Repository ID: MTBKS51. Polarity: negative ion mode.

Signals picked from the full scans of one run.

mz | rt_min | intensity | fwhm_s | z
540.914 | 1.40 | 1.1e1 | 6 | -
581.155 | 1.41 | 8.5e1 | 5 | 1
733.101 | 1.41 | 2.4e1 | 4 | -
582.170 | 1.41 | 1.6e1 | 6 | -
604.049 | 1.41 | 1.3e1 | 4 | -
456.959 | 1.42 | 6.5e1 | 9 | -
493.960 | 1.42 | 5.1e1 | 8 | -
328.061 | 1.42 | 2.4e1 | 3 | -
433.962 | 1.42 | 1.7e1 | 7 | -
756.014 | 1.43 | 6.0e1 | 10 | -
706.052 | 1.43 | 4.1e1 | 3 | -
354.998 | 1.43 | 3.1e1 | 5 | -
698.067 | 1.43 | 2.3e1 | 5 | -
734.082 | 1.43 | 2.1e1 | 9 | -
554.924 | 1.43 | 1.9e1 | 6 | -
457.967 | 1.44 | 8.8e1 | 7 | -
721.028 | 1.44 | 3.8e1 | 4 | -
739.056 | 1.44 | 1.9e1 | 4 | -
717.074 | 1.44 | 1.6e1 | 4 | -
145.063 | 1.44 | 1.4e1 | 6 | -
336.040 | 1.44 | 1.2e1 | 8 | -
757.016 | 1.45 | 5.2e1 | 11 | -
345.043 | 1.45 | 3.6e1 | 5 | -
664.079 | 1.45 | 2.8e1 | 5 | -
1161.034 | 1.45 | 1.0e1 | 3 | -
637.119 | 1.45 | 8.6e1 | 7 | 1
718.020 | 1.45 | 6.4e1 | 4 | -
1025.130 | 1.45 | 5.2e1 | 5 | 1
785.023 | 1.45 | 5.0e1 | 4 | 1
839.120 | 1.45 | 2.7e1 | 8 | -
230.959 | 1.45 | 2.5e1 | 6 | -
161.991 | 1.45 | 2.5e1 | 6 | -
804.010 | 1.45 | 2.3e1 | 5 | -
1054.155 | 1.45 | 2.2e1 | 4 | -
146.051 | 1.45 | 2.2e1 | 6 | -
742.016 | 1.45 | 1.9e1 | 4 | -
167.048 | 1.45 | 1.7e1 | 6 | -
767.034 | 1.45 | 1.6e1 | 6 | -
699.078 | 1.45 | 1.4e1 | 5 | -
817.957 | 1.45 | 1.4e1 | 5 | -
